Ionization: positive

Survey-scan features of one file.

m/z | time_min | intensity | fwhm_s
100.513 | 11.37 | 3.0e1 | 5
261.236 | 11.37 | 1.1e1 | 3
559.180 | 11.37 | 7.1e0 | 4
560.177 | 11.37 | 6.6e0 | 3
479.145 | 11.37 | 2.0e0 | 4
102.131 | 11.38 | 7.1e0 | 2
114.980 | 11.38 | 5.1e0 | 4
101.507 | 11.39 | 7.1e0 | 5
102.033 | 11.40 | 8.1e0 | 4
559.180 | 11.40 | 7.1e0 | 4
114.017 | 11.41 | 6.7e0 | 5
124.956 | 11.41 | 5.5e0 | 3
568.245 | 11.41 | 5.1e0 | 4
452.255 | 11.42 | 1.8e1 | 8
289.625 | 11.42 | 8.1e0 | 3
112.967 | 11.42 | 7.1e0 | 4
101.008 | 11.42 | 6.1e0 | 3
139.026 | 11.42 | 5.0e0 | 3
313.903 | 11.42 | 3.0e0 | 3
138.986 | 11.42 | 7.1e0 | 3
165.989 | 11.43 | 9.1e0 | 3
169.985 | 11.43 | 7.1e0 | 4
144.986 | 11.43 | 7.1e0 | 5
596.314 | 11.43 | 7.1e0 | 6
101.086 | 11.43 | 3.0e0 | 3
469.242 | 11.44 | 2.0e1 | 5
412.213 | 11.44 | 1.1e1 | 8
114.974 | 11.44 | 8.8e0 | 4
178.997 | 11.44 | 4.1e0 | 3
600.179 | 11.44 | 2.0e0 | 4
109.026 | 11.45 | 5.1e0 | 5
114.026 | 11.45 | 3.0e0 | 6
112.521 | 11.46 | 1.5e1 | 9
634.211 | 11.46 | 9.1e0 | 3
102.127 | 11.46 | 6.1e0 | 3
279.248 | 11.46 | 2.0e0 | 4
159.971 | 11.47 | 9.5e0 | 6
103.953 | 11.47 | 3.0e0 | 7
396.351 | 11.47 | 2.0e0 | 8
537.310 | 11.48 | 1.9e1 | 6
102.509 | 11.49 | 5.1e0 | 10
245.881 | 11.49 | 5.1e0 | 4
108.967 | 11.49 | 2.0e0 | 4
101.511 | 11.50 | 8.1e0 | 4
101.004 | 11.50 | 4.1e0 | 5
337.278 | 11.51 | 2.2e1 | 4
258.907 | 11.51 | 6.1e0 | 5
597.316 | 11.52 | 1.5e1 | 4
112.964 | 11.52 | 1.3e1 | 3
119.954 | 11.52 | 2.0e0 | 5
523.296 | 11.53 | 1.2e1 | 7
141.000 | 11.53 | 1.7e1 | 4
113.506 | 11.53 | 3.0e0 | 6
109.516 | 11.53 | 3.0e0 | 6
115.965 | 11.54 | 1.8e1 | 8
112.517 | 11.56 | 1.6e1 | 5
127.971 | 11.56 | 3.0e0 | 5
105.958 | 11.56 | 2.0e0 | 5
128.957 | 11.57 | 3.0e1 | 4
109.525 | 11.57 | 5.2e0 | 5
100.966 | 11.57 | 5.1e0 | 5
301.222 | 11.57 | 3.0e0 | 4
100.012 | 11.58 | 1.0e1 | 5
130.967 | 11.59 | 2.6e1 | 5
146.984 | 11.59 | 4.1e0 | 9
127.971 | 11.59 | 3.0e0 | 5
259.217 | 11.59 | 8.1e0 | 5
144.984 | 11.59 | 6.1e0 | 5
569.235 | 11.59 | 6.1e0 | 5
116.968 | 11.59 | 4.1e0 | 3
488.246 | 11.60 | 1.8e1 | 2
184.989 | 11.61 | 2.8e1 | 5
101.010 | 11.61 | 3.0e0 | 4
156.989 | 11.63 | 9.1e0 | 6
109.023 | 11.63 | 4.1e0 | 7
112.958 | 11.64 | 1.4e1 | 2
169.981 | 11.64 | 9.1e0 | 4
559.212 | 11.64 | 5.1e0 | 4
470.165 | 11.64 | 3.0e0 | 3
597.300 | 11.64 | 1.1e1 | 5
335.263 | 11.65 | 3.0e1 | 7
140.998 | 11.65 | 1.7e1 | 8
130.010 | 11.65 | 8.4e0 | 6
112.518 | 11.66 | 1.7e1 | 13
577.225 | 11.66 | 5.1e0 | 3
114.964 | 11.66 | 5.1e0 | 6
112.082 | 11.66 | 4.1e0 | 4
109.520 | 11.66 | 3.0e0 | 6
128.953 | 11.67 | 2.2e1 | 6
153.993 | 11.67 | 6.1e0 | 2
142.962 | 11.68 | 6.3e0 | 4
313.916 | 11.68 | 4.1e0 | 4
143.964 | 11.70 | 3.6e1 | 22
100.968 | 11.70 | 6.1e0 | 5
271.068 | 11.70 | 4.1e0 | 4
538.318 | 11.70 | 4.1e0 | 5
124.961 | 11.71 | 2.0e0 | 5
159.968 | 11.72 | 7.1e0 | 4
497.372 | 11.72 | 2.0e0 | 4
115.051 | 11.72 | 2.0e0 | 5
130.972 | 11.73 | 2.2e1 | 12
110.517 | 11.73 | 5.1e0 | 5
160.986 | 11.73 | 2.0e0 | 4
284.907 | 11.74 | 4.1e0 | 4
145.948 | 11.75 | 1.8e1 | 4
112.960 | 11.75 | 1.1e1 | 3
140.957 | 11.75 | 7.1e0 | 3
102.127 | 11.75 | 7.1e0 | 8
109.024 | 11.75 | 5.1e0 | 7
256.916 | 11.75 | 5.1e0 | 5
113.021 | 11.76 | 1.2e1 | 5
117.961 | 11.76 | 8.2e0 | 6
128.956 | 11.77 | 2.9e1 | 12
158.005 | 11.77 | 1.2e1 | 4
288.919 | 11.77 | 3.0e0 | 4
139.993 | 11.78 | 3.4e1 | 4
101.073 | 11.78 | 8.8e0 | 10
258.882 | 11.79 | 4.1e0 | 5
144.986 | 11.80 | 1.2e1 | 3
124.963 | 11.80 | 5.1e0 | 8
102.506 | 11.80 | 4.1e0 | 4
186.957 | 11.81 | 2.6e1 | 4
112.969 | 11.81 | 6.1e0 | 6
182.977 | 11.82 | 1.8e1 | 5
100.010 | 11.82 | 1.0e1 | 2
140.999 | 11.83 | 1.7e1 | 5
496.345 | 11.83 | 1.4e1 | 3
181.004 | 11.83 | 2.0e0 | 5
137.968 | 11.84 | 7.1e0 | 7
522.294 | 11.85 | 1.3e1 | 5
158.001 | 11.85 | 1.1e1 | 5
101.505 | 11.85 | 6.1e0 | 5
101.004 | 11.85 | 6.1e0 | 9
279.238 | 11.86 | 2.5e1 | 6
111.986 | 11.86 | 1.0e1 | 4
572.435 | 11.86 | 1.0e1 | 6
586.448 | 11.86 | 5.1e0 | 5
528.406 | 11.87 | 2.1e1 | 4
163.989 | 11.87 | 4.1e0 | 7
110.022 | 11.88 | 3.0e1 | 8
528.418 | 11.88 | 2.4e1 | 9
115.966 | 11.88 | 2.1e1 | 7
137.972 | 11.88 | 9.1e0 | 7
130.967 | 11.89 | 1.6e1 | 3
165.988 | 11.89 | 1.2e1 | 6
144.982 | 11.89 | 9.4e0 | 5
273.154 | 11.89 | 3.0e0 | 4
145.957 | 11.90 | 1.7e1 | 3
226.185 | 11.90 | 2.0e0 | 4
128.958 | 11.91 | 2.5e1 | 7
169.977 | 11.91 | 1.1e1 | 5
166.993 | 11.91 | 6.1e0 | 4
437.349 | 11.91 | 6.1e0 | 3
110.527 | 11.91 | 3.0e0 | 4
422.783 | 11.91 | 2.0e0 | 4
484.388 | 11.92 | 3.7e1 | 8
110.019 | 11.92 | 3.2e1 | 20
128.953 | 11.92 | 2.0e1 | 4
143.960 | 11.93 | 2.6e1 | 4
423.345 | 11.93 | 1.8e1 | 6
100.015 | 11.93 | 1.2e1 | 7
142.995 | 11.93 | 1.0e1 | 4
117.068 | 11.93 | 2.0e0 | 3
130.969 | 11.94 | 1.9e1 | 13
498.415 | 11.94 | 1.7e1 | 4
410.354 | 11.95 | 3.5e1 | 4
424.371 | 11.95 | 3.1e1 | 9
112.523 | 11.95 | 1.5e1 | 11
522.280 | 11.95 | 1.0e1 | 2
423.327 | 11.96 | 2.0e1 | 6
154.991 | 11.96 | 1.5e1 | 5
256.910 | 11.96 | 4.1e0 | 4
112.111 | 11.96 | 2.0e0 | 4
101.011 | 11.97 | 8.1e0 | 12
489.333 | 11.97 | 1.4e1 | 5
490.356 | 11.97 | 4.1e0 | 7
131.524 | 11.97 | 2.0e0 | 5
143.966 | 11.98 | 2.8e1 | 5
158.007 | 11.98 | 1.4e1 | 8
467.360 | 11.98 | 1.2e1 | 5
140.957 | 11.98 | 5.4e0 | 4
113.017 | 11.99 | 1.8e1 | 16
528.406 | 12.00 | 2.0e1 | 3
110.523 | 12.00 | 8.1e0 | 4
126.964 | 12.00 | 5.1e0 | 5
102.509 | 12.00 | 4.1e0 | 3
229.149 | 12.00 | 2.0e0 | 4
410.362 | 12.01 | 2.7e1 | 3
402.295 | 12.01 | 1.5e1 | 5
110.515 | 12.01 | 5.1e0 | 5
572.415 | 12.02 | 3.0e0 | 5
101.509 | 12.03 | 5.1e0 | 11
153.130 | 12.03 | 3.0e0 | 3
424.360 | 12.04 | 3.1e1 | 6
115.967 | 12.04 | 2.6e1 | 21
597.302 | 12.04 | 9.1e0 | 5
258.913 | 12.04 | 7.1e0 | 4
101.509 | 12.05 | 5.1e0 | 11
145.919 | 12.05 | 4.5e0 | 5
128.955 | 12.06 | 2.4e1 | 7
